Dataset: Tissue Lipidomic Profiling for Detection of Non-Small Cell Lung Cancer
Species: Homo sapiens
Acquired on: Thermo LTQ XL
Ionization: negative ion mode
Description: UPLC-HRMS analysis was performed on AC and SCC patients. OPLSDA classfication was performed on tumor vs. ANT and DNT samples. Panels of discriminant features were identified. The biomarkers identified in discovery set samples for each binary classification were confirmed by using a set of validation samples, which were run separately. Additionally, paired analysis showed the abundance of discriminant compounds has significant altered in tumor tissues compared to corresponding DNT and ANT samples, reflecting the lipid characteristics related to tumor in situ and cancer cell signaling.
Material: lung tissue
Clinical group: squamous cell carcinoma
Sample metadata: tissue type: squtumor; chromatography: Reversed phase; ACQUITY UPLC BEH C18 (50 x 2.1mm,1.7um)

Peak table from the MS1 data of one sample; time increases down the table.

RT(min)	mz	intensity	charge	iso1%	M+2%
15.20	531.174	1.1e5	-	-	-
15.20	1037.832	7.5e4	1	48	-
15.20	1065.597	5.1e4	-	-	-
15.20	908.047	4.8e4	-	-	-
15.22	986.079	8.2e4	2	81	-
15.22	749.495	6.3e4	2	66	-
15.22	906.061	5.0e4	-	-	-
15.24	318.737	2.1e5	-	-	-
15.24	143.035	7.5e4	-	-	-
15.26	711.479	5.0e4	2	97	-
15.28	724.487	5.3e5	2	82	-
15.28	895.544	1.2e5	2	78	-
15.28	131.035	7.1e4	-	-	-
15.28	907.068	4.9e4	-	-	-
15.30	815.526	8.8e4	2	78	-
15.32	737.495	2.4e5	2	80	-
15.32	908.553	7.5e4	-	-	-
15.32	1041.811	6.7e4	1	61	-
15.34	987.087	5.6e4	-	-	-
15.36	224.023	8.1e4	-	-	-
15.40	994.822	5.2e4	-	-	-
15.40	906.567	4.8e4	-	-	-
15.40	1067.105	4.7e4	-	-	-
15.42	226.830	1.4e5	-	-	-
15.42	481.123	1.3e5	-	-	-
15.42	215.837	8.0e4	-	-	-
15.42	909.055	7.3e4	-	-	-
15.42	1026.814	4.9e4	-	-	-
15.44	370.140	2.7e5	-	-	-
15.44	279.089	1.5e5	-	-	-
15.44	828.535	5.4e4	2	89	-
15.44	1000.796	5.3e4	-	-	-
15.46	145.050	7.0e4	-	-	-
15.48	848.772	1.4e5	-	-	-
15.50	1067.611	6.2e4	-	-	-
15.52	439.076	4.3e5	-	-	-
15.52	725.495	3.8e5	2	76	-
15.52	896.552	1.6e5	-	-	-
15.52	817.037	9.6e4	-	-	-
15.52	988.094	6.2e4	-	-	-
15.52	907.575	6.1e4	-	-	-
15.53	181.062	1.0e5	-	-	-
15.53	712.488	7.5e4	2	83	-
15.53	830.044	6.7e4	-	-	-
15.55	738.502	2.3e5	2	91	-
15.55	752.012	7.5e4	-	-	-
15.55	1068.113	5.8e4	-	-	-
15.59	143.035	7.5e4	-	-	-
15.59	1081.121	5.1e4	-	-	-
15.67	181.079	1.2e5	-	-	-
15.67	423.034	4.6e4	-	-	-
15.69	897.055	1.6e5	-	-	-
15.69	723.981	1.5e5	-	-	-
15.69	816.534	1.1e5	-	-	-
15.69	909.559	1.1e5	2	88	-
15.69	440.079	7.3e4	-	-	-
15.69	895.039	6.5e4	-	-	-
15.69	908.078	5.5e4	-	-	-
15.69	353.201	5.4e4	-	-	-
15.69	1080.620	5.3e4	-	-	-
15.69	249.115	4.6e4	-	-	-
15.71	438.092	8.1e4	-	-	-
15.71	829.542	7.7e4	-	-	-
15.71	814.520	7.2e4	-	-	-
15.71	751.510	5.7e4	-	-	-
15.73	987.592	5.6e4	-	-	-
15.75	726.502	2.9e5	2	74	-
15.75	897.560	1.9e5	2	76	-
15.75	713.997	1.6e5	-	-	-
15.75	817.542	1.4e5	2	65	-
15.75	713.495	1.1e5	1	41	-
15.75	723.479	1.1e5	-	-	-
15.75	910.566	8.9e4	2	102	-
15.75	884.553	7.1e4	2	126	-
15.75	804.534	7.1e4	2	95	-
15.75	908.584	6.7e4	2	99	-
15.77	739.510	1.7e5	2	87	-
15.77	1068.618	8.7e4	2	105	-
15.77	138.969	6.3e4	-	-	-
15.77	988.599	5.9e4	2	100	-
15.77	899.067	5.5e4	-	-	-
15.77	700.487	4.7e4	-	-	-
15.77	1055.613	4.6e4	2	102	-
15.79	830.549	9.8e4	2	56	-
15.79	894.537	7.4e4	-	-	-
15.79	752.517	6.0e4	-	-	-
15.79	815.021	5.5e4	2	89	-
15.81	181.062	1.2e5	-	-	-
15.81	911.573	6.1e4	-	-	-
15.83	541.122	6.5e4	-	-	-
15.85	651.291	5.6e4	-	-	-
15.85	143.070	4.9e4	-	-	-
15.87	293.176	4.8e5	1	25	-
15.87	139.006	2.6e5	-	-	-
15.87	1082.127	4.6e4	-	-	-
15.89	145.050	1.0e5	-	-	-
15.90	265.056	4.7e4	-	-	-
15.90	181.137	4.6e4	-	-	-
15.94	188.941	4.9e4	-	-	-
15.96	325.218	5.0e4	-	-	-
16.00	421.227	6.9e4	-	-	-
16.00	204.972	4.6e4	-	-	-
16.02	337.206	6.1e4	-	-	-
16.02	344.117	5.5e4	-	-	-
16.02	723.982	5.0e4	-	-	-
16.04	681.317	2.4e5	1	37	-
16.04	441.034	1.6e5	-	-	-
16.04	911.575	1.2e5	-	-	-
16.04	653.284	1.1e5	-	-	-
16.04	727.510	1.1e5	2	91	-
16.04	896.550	7.7e4	-	-	-
16.04	453.092	7.6e4	-	-	-
16.04	375.021	6.5e4	-	-	-
16.04	125.034	4.9e4	-	-	-
16.04	894.538	4.6e4	2	175	-
16.06	607.265	2.0e5	1	33	-
16.06	667.301	1.8e5	1	40	-
16.06	421.035	1.6e5	-	-	-
16.06	275.994	1.5e5	-	-	-
16.06	515.990	1.3e5	-	-	-
16.06	516.989	1.3e5	-	-	-
16.06	740.517	1.1e5	2	74	-
16.06	885.560	1.1e5	2	55	-
16.06	898.060	1.1e5	2	121	-
16.06	479.016	9.8e4	-	-	-
16.06	517.990	9.4e4	-	-	-
16.06	738.502	9.3e4	2	78	-
16.06	721.239	8.6e4	-	-	-
16.06	520.991	8.4e4	-	-	-
16.06	475.255	7.6e4	-	-	-
16.06	819.053	7.5e4	-	-	-
16.06	714.502	7.0e4	2	113	-
16.06	1069.625	6.6e4	-	-	-
16.06	307.067	6.4e4	-	-	-
16.06	222.878	6.1e4	-	-	-
16.06	229.916	6.0e4	-	-	-
16.06	872.554	6.0e4	-	-	-
16.06	185.968	5.9e4	-	-	-
16.06	1068.112	5.9e4	-	-	-
16.06	468.136	5.8e4	-	-	-
16.06	831.557	5.7e4	-	-	-
16.06	255.072	5.7e4	-	-	-
16.06	815.526	5.6e4	2	108	-
16.06	204.030	5.5e4	-	-	-
16.06	126.018	5.5e4	-	-	-
16.06	431.105	5.3e4	-	-	-
16.06	381.232	5.0e4	-	-	-
16.06	295.228	5.0e4	-	-	-
16.08	481.123	5.6e5	1	23	-
16.08	231.931	5.1e5	-	-	-
16.08	279.089	4.1e5	1	13	-
16.08	530.178	3.8e5	-	-	-
16.08	341.126	2.3e5	-	-	-
16.08	547.146	1.9e5	1	31	-
16.08	111.007	1.4e5	-	-	-
16.08	635.296	1.3e5	1	32	-
16.08	278.093	1.2e5	-	-	-
16.08	514.989	9.6e4	-	-	-
16.08	131.035	9.3e4	-	-	-
16.08	659.087	8.7e4	-	-	-
16.08	184.889	7.8e4	-	-	-
16.08	145.050	7.3e4	-	-	-
16.08	805.542	6.8e4	2	108	-
16.08	154.998	6.8e4	-	-	-
16.08	214.846	5.8e4	-	-	-
16.08	499.049	5.4e4	-	-	-
16.08	232.931	5.2e4	-	-	-
16.10	437.097	1.8e5	-	-	-
16.10	133.013	8.5e4	-	-	-
16.10	181.060	7.7e4	-	-	-
16.10	366.940	6.1e4	-	-	-
16.10	144.991	5.8e4	-	-	-
16.10	1067.103	5.7e4	2	101	-
16.10	201.112	5.7e4	-	-	-
16.10	502.094	5.6e4	-	-	-
16.10	112.988	5.5e4	-	-	-
16.12	187.941	2.9e5	-	-	-
16.12	725.996	7.7e4	-	-	-
16.12	143.035	7.3e4	-	-	-
16.12	187.888	6.4e4	-	-	-
16.12	1108.870	6.3e4	1	88	-
16.12	149.045	5.1e4	-	-	-
16.12	1056.617	4.9e4	-	-	-
16.12	161.893	4.7e4	-	-	-
16.14	177.859	1.5e5	-	-	-
16.14	423.033	1.5e5	-	-	-
16.14	439.088	6.9e4	-	-	-
16.14	663.328	4.7e4	-	-	-
16.16	115.919	2.7e5	-	-	-
16.16	518.989	2.1e5	-	-	-
16.16	512.991	1.3e5	-	-	-
16.16	251.035	1.2e5	-	-	-
16.16	206.850	1.1e5	-	-	-
16.16	188.887	6.9e4	-	-	-
16.16	211.062	5.1e4	-	-	-
16.18	137.023	2.0e5	-	-	-
16.18	178.858	1.5e5	-	-	-
16.18	210.848	1.2e5	-	-	-
16.18	221.154	7.4e4	-	-	-
16.18	171.102	5.9e4	-	-	-
